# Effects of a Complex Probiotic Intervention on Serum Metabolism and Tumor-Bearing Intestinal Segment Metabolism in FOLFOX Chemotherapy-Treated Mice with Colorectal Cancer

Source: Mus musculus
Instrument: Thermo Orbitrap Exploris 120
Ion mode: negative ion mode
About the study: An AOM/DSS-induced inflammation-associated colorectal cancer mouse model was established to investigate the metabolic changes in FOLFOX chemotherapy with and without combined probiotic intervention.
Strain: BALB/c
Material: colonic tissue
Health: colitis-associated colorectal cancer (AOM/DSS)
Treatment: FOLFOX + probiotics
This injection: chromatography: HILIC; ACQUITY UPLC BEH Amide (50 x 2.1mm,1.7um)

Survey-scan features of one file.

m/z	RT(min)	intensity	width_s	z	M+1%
753.082	4.58	9.3e4	3	-	-
769.055	4.58	7.0e4	5	-	-
208.946	4.60	2.1e5	35	-	-
161.009	4.60	1.4e5	54	-	-
100.933	4.60	8.5e4	42	-	-
523.056	4.60	8.1e4	14	-	-
421.054	4.61	5.2e4	6	-	-
306.923	4.62	6.6e4	37	-	-
323.077	4.62	6.5e4	6	-	-
236.947	4.62	6.4e4	11	-	-
392.071	4.63	1.5e5	5	-	-
455.925	4.63	7.4e4	12	-	-
444.042	4.63	6.4e4	7	-	-
217.015	4.63	6.2e4	17	-	-
561.077	4.63	6.2e4	4	-	-
224.920	4.63	6.0e4	21	-	-
519.030	4.63	5.1e4	5	-	-
280.035	4.64	4.8e5	7	-	-
168.042	4.64	4.7e5	7	-	-
117.019	4.64	3.8e5	35	-	-
209.029	4.64	2.7e5	43	-	-
362.037	4.64	1.2e5	6	-	-
178.959	4.64	1.2e5	43	-	-
184.985	4.64	1.2e5	13	-	-
220.938	4.64	8.6e4	18	-	-
245.053	4.64	5.8e4	5	-	-
633.900	4.64	5.3e4	5	-	-
378.012	4.65	2.2e5	7	-	-
399.993	4.65	2.2e5	8	-	-
497.971	4.65	2.1e5	8	-	-
519.953	4.65	9.8e4	9	-	-
481.997	4.65	9.6e4	7	-	-
617.928	4.65	7.6e4	5	-	-
415.967	4.65	7.5e4	8	-	-
462.985	4.65	5.9e4	22	-	-
475.988	4.67	2.2e5	8	-	-
595.947	4.67	1.1e5	7	-	-
535.926	4.67	6.5e4	9	-	-
573.964	4.67	6.3e4	7	-	-
291.082	4.68	1.1e5	19	-	-
292.913	4.68	1.1e5	40	-	-
191.001	4.68	9.0e4	13	-	-
513.944	4.68	8.3e4	7	-	-
284.971	4.68	6.6e4	67	-	-
310.977	4.68	6.3e4	23	-	-
296.894	4.69	9.2e4	21	-	-
138.970	4.69	7.3e4	43	-	-
254.900	4.69	5.1e4	13	-	-
338.987	4.70	3.9e5	17	-	-
292.922	4.70	3.6e5	15	-	-
314.893	4.70	1.5e5	27	-	-
428.855	4.70	1.4e5	19	-	-
280.908	4.70	1.4e5	38	-	-
328.905	4.70	1.3e5	30	-	-
470.811	4.70	7.1e4	33	-	-
280.920	4.70	7.0e4	17	-	-
198.917	4.71	4.0e5	37	-	-
194.937	4.71	3.5e5	16	-	-
434.865	4.71	3.2e5	25	-	-
330.879	4.71	2.8e5	31	-	-
238.910	4.71	1.4e5	43	-	-
344.879	4.71	8.4e4	27	-	-
336.875	4.71	8.1e4	39	-	-
229.919	4.71	7.0e4	21	-	-
368.834	4.71	6.9e4	33	-	-
258.926	4.71	6.6e4	18	-	-
510.858	4.71	6.2e4	12	-	-
98.973	4.71	6.1e4	34	-	-
466.809	4.71	6.1e4	34	-	-
586.767	4.71	5.9e4	8	-	-
254.903	4.71	5.4e4	9	-	-
174.992	4.71	5.0e4	11	-	-
412.883	4.72	3.7e5	17	-	-
191.010	4.72	2.4e5	27	-	-
532.840	4.72	1.6e5	17	-	-
554.822	4.72	8.8e4	15	-	-
255.912	4.72	7.5e4	10	-	-
668.771	4.72	6.3e4	11	-	-
630.815	4.72	5.7e4	8	-	-
512.821	4.72	5.6e4	10	-	-
236.902	4.73	6.2e5	29	-	-
352.860	4.73	3.2e5	35	-	-
334.879	4.73	3.0e5	17	-	-
454.837	4.73	1.5e5	25	-	-
158.925	4.73	1.4e5	23	-	-
238.980	4.73	1.2e5	43	-	-
548.814	4.73	1.1e5	21	-	-
264.941	4.73	7.0e4	21	-	-
330.869	4.73	6.3e4	22	-	-
230.917	4.73	6.2e4	29	-	-
279.912	4.73	5.8e4	42	-	-
272.924	4.73	5.0e4	23	-	-
232.901	4.75	3.4e5	37	-	-
356.860	4.75	2.5e5	32	-	-
156.936	4.75	2.1e5	35	-	-
171.910	4.75	1.5e5	27	-	-
534.803	4.75	9.5e4	12	-	-
312.941	4.75	8.6e4	13	-	-
296.869	4.75	8.4e4	21	-	-
394.845	4.75	7.5e4	12	-	-
330.951	4.75	6.9e4	12	-	-
334.850	4.75	6.4e4	37	-	-
246.931	4.75	5.7e4	22	-	-
345.925	4.75	5.4e4	12	-	-
478.826	4.75	5.0e4	30	-	-
314.879	4.76	3.3e5	30	-	-
174.937	4.76	2.0e5	29	-	-
450.838	4.76	2.0e5	25	-	-
570.795	4.76	1.1e5	16	-	-
476.820	4.76	9.6e4	30	-	-
532.785	4.76	6.8e4	31	-	-
276.865	4.76	6.6e4	41	-	-
320.912	4.76	6.2e4	43	-	-
574.795	4.76	6.1e4	22	-	-
358.885	4.76	5.8e4	33	-	-
498.843	4.76	5.0e4	24	-	-
336.886	4.77	5.3e5	33	-	-
298.930	4.77	3.9e5	53	-	-
260.975	4.77	2.1e5	57	-	-
472.820	4.77	2.0e5	30	-	-
456.846	4.77	1.8e5	31	-	-
347.919	4.77	1.4e5	43	-	-
318.876	4.77	1.0e5	37	-	-
488.792	4.77	7.5e4	29	-	-
576.803	4.77	5.4e4	13	-	-
596.775	4.77	5.3e4	15	-	-
652.742	4.77	5.3e4	9	-	-
612.750	4.77	5.3e4	5	-	-
214.891	4.77	5.2e4	35	-	-
276.938	4.78	1.3e5	44	-	-
337.039	4.78	1.1e5	43	-	-
252.914	4.78	1.1e5	11	-	-
344.997	4.78	1.0e5	11	-	-
98.956	4.78	7.5e4	19	-	-
366.995	4.78	7.2e4	29	-	-
374.915	4.78	5.6e4	44	-	-
458.946	4.78	5.2e4	13	-	-
96.965	4.78	5.0e4	24	-	-
165.040	4.79	1.7e5	43	-	-
358.868	4.79	1.3e5	36	-	-
492.793	4.79	8.7e4	33	-	-
260.891	4.79	7.6e4	43	-	-
274.904	4.79	6.8e4	43	-	-
114.936	4.79	5.4e4	38	-	-
274.871	4.80	3.4e5	30	-	-
374.843	4.80	1.3e5	32	-	-
194.900	4.80	9.4e4	10	-	-
384.009	4.80	6.8e4	37	-	-
275.871	4.80	6.6e4	29	-	-
341.998	4.80	5.7e4	8	-	-
399.882	4.80	5.0e4	26	-	-
348.915	4.82	5.2e5	69	1	18
450.947	4.82	3.9e5	31	1	24
177.003	4.82	1.8e5	42	-	-
352.848	4.82	1.6e5	29	-	-
415.016	4.82	1.6e5	33	-	-
293.062	4.82	1.5e5	16	-	-
449.950	4.82	1.0e5	28	-	-
372.834	4.82	1.0e5	30	-	-
178.884	4.82	8.3e4	18	-	-
516.811	4.82	7.2e4	31	-	-
489.017	4.82	6.7e4	16	-	-
173.104	4.83	5.3e5	16	1	7
255.106	4.83	1.5e5	19	-	-
197.894	4.83	1.4e5	29	-	-
467.033	4.83	9.0e4	11	-	-
288.887	4.83	8.7e4	18	-	-
396.893	4.83	7.5e4	32	-	-
413.021	4.83	6.9e4	13	-	-
418.876	4.83	5.9e4	33	-	-
432.936	4.83	5.4e4	34	-	-
147.029	4.84	1.9e5	82	-	-
391.039	4.84	1.3e5	15	-	-
271.080	4.84	1.1e5	12	-	-
592.777	4.84	7.6e4	18	-	-
360.969	4.84	6.2e4	32	-	-
116.982	4.85	2.4e5	38	-	-
360.951	4.85	1.1e5	41	-	-
276.894	4.86	2.8e5	36	-	-
207.014	4.86	6.1e4	30	-	-
510.998	4.86	5.0e4	11	-	-
118.998	4.87	4.9e5	34	-	-
385.005	4.87	2.2e5	37	-	-
295.994	4.87	1.3e5	46	-	-
375.065	4.87	6.1e4	12	-	-
163.024	4.89	7.1e4	36	-	-
323.145	4.89	5.7e4	6	-	-
309.036	4.89	5.6e4	18	-	-
145.098	4.90	2.3e5	15	-	-
319.062	4.90	5.3e4	23	-	-
274.989	4.91	2.0e5	29	-	-
276.949	4.91	7.8e4	52	-	-
227.100	4.91	6.6e4	31	-	-
494.800	4.91	6.5e4	34	-	-
400.867	4.91	5.7e4	34	-	-
119.034	4.91	5.3e4	82	-	-
265.056	4.92	7.8e4	13	-	-
396.854	4.93	1.6e5	33	-	-
374.966	4.97	1.3e5	29	-	-
290.953	4.97	1.2e5	21	-	-
